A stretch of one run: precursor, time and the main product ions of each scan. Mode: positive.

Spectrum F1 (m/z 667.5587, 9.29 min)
664.5106: 100
665.0122: 99
665.5097: 52
666.0120: 35
173.1524: 31
665.5756: 21
655.9876: 19
231.1940: 14
214.1564: 12
117.0902: 12
233.1746: 12
309.2748: 12
658.4683: 12
291.2224: 11
657.0046: 11
205.1264: 10
429.2758: 10
656.4998: 10

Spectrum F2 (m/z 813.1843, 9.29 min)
810.1185: 100
810.6209: 74
809.6147: 55
811.1218: 49
115.1107: 32
173.1526: 19
811.6128: 18
175.1354: 16
283.2617: 15
365.1398: 15
284.2623: 12
801.6099: 11
233.1804: 10
231.2011: 10
273.1758: 9
255.1535: 8
369.2531: 8
599.4839: 8

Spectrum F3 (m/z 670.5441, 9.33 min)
667.4876: 100
666.9881: 65
667.9893: 59
668.4905: 29
668.9774: 12
371.2411: 9
115.1109: 9
311.2217: 9
173.1540: 9
243.1750: 9
283.2631: 7
125.1347: 7
658.9794: 7
214.1524: 6
337.0988: 6
388.2769: 6
445.2794: 6
668.5853: 6

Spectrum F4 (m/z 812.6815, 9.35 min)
810.1156: 100
809.6135: 80
810.6164: 56
811.1149: 21
283.2609: 15
173.1537: 15
801.5881: 9
117.0922: 9
284.2664: 8
231.1915: 8
115.1128: 8
233.1695: 8
808.6836: 6
809.1097: 6
801.0850: 5
810.5151: 4
185.1374: 4
285.2658: 4

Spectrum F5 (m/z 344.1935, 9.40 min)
163.0752: 100
105.0324: 26
164.0785: 12
215.9667: 6
88.0981: 6
263.1996: 5
104.8532: 4
267.1592: 4
293.1830: 4
327.2046: 4
106.0414: 4

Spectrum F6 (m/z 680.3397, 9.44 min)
365.1352: 100
337.1052: 41
366.1381: 23
338.1078: 8
367.1375: 4
672.7490: 2
424.0332: 2
677.5483: 2
301.2149: 2
664.4421: 2
465.3381: 2
647.5154: 2
273.1819: 1
516.3711: 1
660.6748: 1
186.1277: 1
243.1160: 1
317.2527: 1

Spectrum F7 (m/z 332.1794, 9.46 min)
149.0592: 100
105.0331: 30
150.0622: 24
97.0637: 4
314.1793: 4
296.1966: 4
107.9643: 3
267.1689: 3
106.0394: 3
133.0858: 3

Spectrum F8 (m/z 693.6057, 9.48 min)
255.2312: 100
685.0186: 87
353.0858: 81
381.1169: 72
173.1544: 68
687.4873: 62
692.0302: 61
691.5276: 57
115.1109: 52
283.2583: 52
337.1067: 52
379.1443: 48
117.0887: 46
382.1130: 45
153.0914: 43
243.9382: 43
281.0989: 42
690.5925: 42

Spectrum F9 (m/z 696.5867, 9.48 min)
693.5269: 100
694.0330: 97
381.1038: 49
694.5377: 48
309.2784: 37
173.1544: 33
269.7163: 26
365.1369: 26
693.6099: 21
695.0417: 20
353.0786: 20
685.0183: 19
382.1125: 18
427.3026: 18
241.2027: 16
256.2340: 16
692.6015: 16
255.2320: 16

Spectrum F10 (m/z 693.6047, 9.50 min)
173.1526: 100
255.2282: 77
381.1090: 61
693.6026: 56
231.1910: 52
685.0130: 43
685.5161: 41
353.0732: 40
365.1397: 39
690.5263: 33
117.0883: 32
175.1314: 31
691.5592: 27
692.0010: 27
337.1071: 25
118.0907: 23
251.2049: 23
380.2481: 23

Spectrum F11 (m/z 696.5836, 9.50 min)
694.0303: 100
693.5286: 78
694.5338: 44
173.1546: 32
695.0388: 32
115.1101: 19
381.1068: 17
694.6104: 15
309.2773: 14
175.1298: 13
233.1759: 12
116.1135: 11
681.5543: 10
257.2342: 10
685.5115: 9
694.6996: 9
185.1362: 8
481.8808: 8

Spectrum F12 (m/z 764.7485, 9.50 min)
283.2619: 100
762.6724: 20
365.1314: 15
284.2661: 12
183.1128: 11
193.1445: 10
233.1726: 10
343.2510: 10
663.4421: 10
671.4601: 10
206.1981: 9
301.7103: 9
315.2831: 9
343.9033: 9
443.9668: 9
762.5790: 9
187.1081: 8
245.8422: 8

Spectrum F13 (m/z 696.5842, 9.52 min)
693.5292: 100
694.0308: 71
694.5326: 50
695.0299: 24
173.1518: 17
309.2780: 11
281.2437: 10
685.5152: 10
693.5930: 8
243.1743: 7
117.0880: 6
692.5837: 6
381.1110: 6
255.2313: 6
283.2630: 6
337.1006: 5
101.0966: 5
693.0250: 5

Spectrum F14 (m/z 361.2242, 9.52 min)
163.0752: 100
105.0327: 28
343.1523: 15
164.0796: 10
344.1530: 4
192.9425: 2
107.9712: 2
106.0373: 2
221.1180: 2
345.2133: 2
163.1061: 1
347.1666: 1
315.1128: 1
155.0730: 1
128.9147: 1
214.9626: 1
277.9143: 1
322.1547: 1

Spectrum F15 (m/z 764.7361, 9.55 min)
283.2631: 100
284.2676: 47
762.6807: 14
762.5349: 12
269.7201: 10
761.6807: 9
761.2528: 9
369.7943: 8
231.2190: 8
344.7416: 8
391.3118: 8
344.2360: 8
360.2542: 8
281.2427: 7
343.9225: 7
399.2888: 7
521.0179: 7
554.0977: 7

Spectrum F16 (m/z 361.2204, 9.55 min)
163.0754: 100
105.0331: 28
164.0789: 13
165.0812: 4
106.0379: 3
165.1272: 2
104.8880: 2
307.1817: 2
244.1033: 2
162.1010: 2
344.1475: 2
133.0837: 1
243.0965: 1
294.9256: 1
319.2857: 1
341.8755: 1
162.8587: 1
164.0254: 1

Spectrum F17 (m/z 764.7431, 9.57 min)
283.2616: 100
284.2665: 25
762.6706: 14
337.1025: 13
365.1356: 10
233.1762: 9
115.1089: 8
281.2437: 8
379.2413: 8
761.9048: 7
177.1467: 7
305.2157: 7
173.1553: 6
266.8475: 6
298.7480: 6
755.5576: 6
762.5880: 6
214.1611: 6

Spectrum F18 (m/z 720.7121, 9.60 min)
283.2628: 100
284.2678: 49
719.0412: 16
173.1539: 14
714.5557: 12
175.1317: 11
113.1337: 11
382.1197: 10
401.2932: 10
123.8946: 10
717.5544: 10
281.2552: 9
413.3616: 9
143.1074: 9
289.1664: 9
496.8215: 9
718.5586: 9
309.2023: 8

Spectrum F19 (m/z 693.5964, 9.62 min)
255.2310: 100
173.1527: 32
233.1737: 31
691.5122: 29
685.0101: 26
381.1044: 26
117.0911: 25
693.5981: 24
687.4999: 20
685.5169: 18
353.0766: 17
505.3358: 17
256.2432: 17
686.0167: 17
365.1303: 15
347.2749: 14
397.2969: 14
108.0906: 13

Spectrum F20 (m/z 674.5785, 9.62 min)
365.1366: 100
337.1061: 45
283.2634: 23
672.5027: 7
309.2732: 7
281.2471: 6
672.6215: 5
670.9990: 4
151.9940: 4
397.3603: 4
327.7573: 4
605.7704: 3
671.5004: 3
121.0980: 3
265.2523: 3
99.0444: 3
175.1350: 3
177.1137: 3

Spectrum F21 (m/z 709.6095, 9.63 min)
365.1364: 100
366.1398: 34
309.2792: 13
367.1450: 4
243.0983: 3
707.5798: 3
133.0856: 2
310.2825: 2
396.9085: 1
366.1955: 1
707.0044: 1
260.9309: 1
706.1641: 1
429.2920: 1
446.3336: 1
154.1759: 1
175.9528: 1
226.9459: 1

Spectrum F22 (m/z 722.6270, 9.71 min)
283.2619: 100
720.6334: 58
284.2660: 19
720.5488: 18
173.1513: 17
714.5290: 15
381.1042: 14
233.1741: 13
117.0864: 12
281.2458: 11
145.1221: 8
641.4954: 8
719.0936: 8
293.2210: 8
469.3601: 8
115.1100: 7
365.1285: 7
383.1003: 7

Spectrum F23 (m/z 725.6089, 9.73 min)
723.0534: 100
722.5481: 81
723.5548: 32
381.1075: 24
722.6524: 18
231.1929: 15
721.8518: 14
337.1101: 14
117.0884: 13
356.7795: 11
715.5574: 11
173.1528: 10
719.4825: 10
724.0566: 10
641.4660: 9
722.7980: 9
714.5473: 9
115.1091: 8

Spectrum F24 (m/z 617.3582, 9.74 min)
269.2423: 100
283.2628: 67
601.3174: 60
337.1060: 54
107.9664: 46
379.9113: 41
201.1055: 40
366.1428: 40
253.2070: 38
315.2270: 38
338.1044: 38
141.1126: 37
177.0969: 37
189.1097: 37
334.3042: 37
105.0334: 35
215.1378: 35
239.1458: 35

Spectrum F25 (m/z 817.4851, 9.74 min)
177.0912: 100
107.9685: 80
441.2139: 80
201.1117: 63
495.2680: 63
426.3087: 51
337.1048: 49
695.3618: 48
696.3579: 45
328.2682: 43
813.6359: 43
814.6005: 43
105.0508: 42
105.0332: 40
175.0123: 38
243.1688: 38
269.2464: 38
151.0980: 37

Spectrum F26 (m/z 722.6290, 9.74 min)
283.2633: 100
720.6368: 54
284.2639: 27
381.1086: 25
117.0891: 23
382.1087: 18
383.1050: 16
173.1537: 16
241.1979: 14
722.6362: 13
719.9188: 13
365.1400: 12
720.9113: 12
233.0715: 12
115.1138: 11
714.5400: 11
445.3088: 10
475.3611: 10

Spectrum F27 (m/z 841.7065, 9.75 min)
839.1350: 100
838.6345: 89
839.6340: 63
840.1325: 42
173.1522: 28
115.1125: 26
117.0912: 13
838.7963: 10
838.9323: 10
837.6576: 9
387.2874: 8
563.3823: 8
289.2372: 8
830.5974: 8
186.1305: 8
234.1740: 8
247.1900: 8
794.9188: 8

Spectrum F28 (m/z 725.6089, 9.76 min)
723.0519: 100
722.5513: 94
723.5535: 37
724.0565: 27
381.1105: 18
173.1522: 15
115.1111: 15
337.1029: 14
714.5381: 9
714.0287: 7
685.4223: 7
283.2564: 7
269.7165: 7
716.5390: 6
722.7895: 6
233.1792: 6
284.2666: 6
723.3185: 6

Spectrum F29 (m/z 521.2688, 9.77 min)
216.9233: 100
366.1377: 91
338.1065: 89
352.8057: 66
446.3962: 66
504.2898: 66
177.0938: 63
367.1469: 63
519.3350: 63
243.9384: 60
311.9281: 60
393.3079: 57
105.0354: 54
111.1106: 54
178.0900: 54
243.1131: 54
343.2145: 54
365.1235: 51

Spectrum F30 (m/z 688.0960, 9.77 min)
309.2774: 100
686.4924: 27
283.2610: 23
686.0139: 17
255.2321: 15
310.2802: 14
279.2155: 12
295.2463: 12
298.2809: 12
119.0890: 11
345.9234: 10
386.2230: 10
685.8023: 10
205.1092: 10
109.0974: 9
133.0859: 9
141.1165: 9
684.8198: 9

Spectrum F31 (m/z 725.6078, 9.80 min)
722.5519: 100
723.0532: 76
723.5555: 46
722.6365: 19
173.1529: 18
724.0541: 16
381.1101: 16
722.3345: 14
284.2665: 13
337.1020: 11
714.0269: 11
283.2628: 10
115.1117: 8
301.2105: 8
714.5428: 8
291.2183: 8
429.2908: 8
723.2386: 8

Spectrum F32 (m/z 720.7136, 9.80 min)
283.2626: 100
284.2667: 23
231.1922: 14
232.2026: 8
115.1125: 7
714.0386: 7
381.1006: 7
714.5497: 7
337.0991: 6
173.1531: 6
233.1740: 6
175.1317: 6
717.5184: 6
107.9673: 6
117.0923: 6
365.1363: 5
338.2641: 5
718.7028: 5

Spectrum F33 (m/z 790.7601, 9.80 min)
309.2780: 100
788.6605: 48
310.2810: 24
101.0629: 18
307.2665: 18
365.1462: 17
325.2174: 16
107.0863: 13
286.2024: 13
165.0863: 12
244.1623: 12
311.3093: 12
339.1240: 12
533.3844: 12
653.8629: 12
90.9766: 11
260.1255: 11
557.3080: 11

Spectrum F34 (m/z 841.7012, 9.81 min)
839.1373: 100
838.6389: 85
839.6467: 56
115.1130: 28
173.1555: 23
840.1351: 21
117.0917: 13
233.1725: 13
231.1970: 11
838.9271: 10
232.1989: 9
289.2376: 9
226.9531: 8
329.2203: 8
263.2397: 8
839.9070: 7
92.9921: 7
160.1451: 7

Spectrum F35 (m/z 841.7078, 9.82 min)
839.1382: 100
839.6430: 80
838.6348: 74
840.1329: 22
173.1529: 20
115.1113: 14
174.1549: 12
214.1507: 11
231.1969: 9
116.1160: 9
117.0916: 9
239.1524: 8
233.1710: 8
300.0488: 8
289.2444: 7
127.1177: 7
320.8579: 7
189.1593: 7

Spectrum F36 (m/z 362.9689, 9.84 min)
163.0755: 100
164.0792: 58
105.0330: 36
243.0982: 22
106.0373: 19
226.9577: 13
334.9042: 13
105.0691: 11
226.2214: 11
195.1253: 10
361.2392: 10
107.9685: 9
172.0267: 9
297.2583: 9
158.9651: 6

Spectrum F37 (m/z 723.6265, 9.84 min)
283.2610: 100
720.6321: 44
721.6374: 31
173.1521: 22
284.2685: 22
115.1102: 17
381.1116: 14
337.1046: 13
714.5400: 12
721.8657: 12
383.1129: 11
387.2668: 10
717.5041: 10
379.9132: 10
487.3214: 10
269.7294: 9
721.3257: 8
117.0908: 8

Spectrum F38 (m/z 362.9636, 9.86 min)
163.0748: 100
105.0344: 20
106.0367: 18
158.9637: 14
164.0758: 12
243.0955: 9
165.0808: 8
217.0753: 6
163.8112: 5
226.9563: 5
361.1406: 5

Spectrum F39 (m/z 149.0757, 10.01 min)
105.0333: 100
106.0360: 24
112.9561: 20
108.9607: 13
97.9669: 12
132.0036: 12
141.9610: 11
131.9735: 11
113.9621: 10
123.0110: 10
123.9643: 10

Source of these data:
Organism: Homo sapiens
Acquired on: maXis
Material: skin swab
Project: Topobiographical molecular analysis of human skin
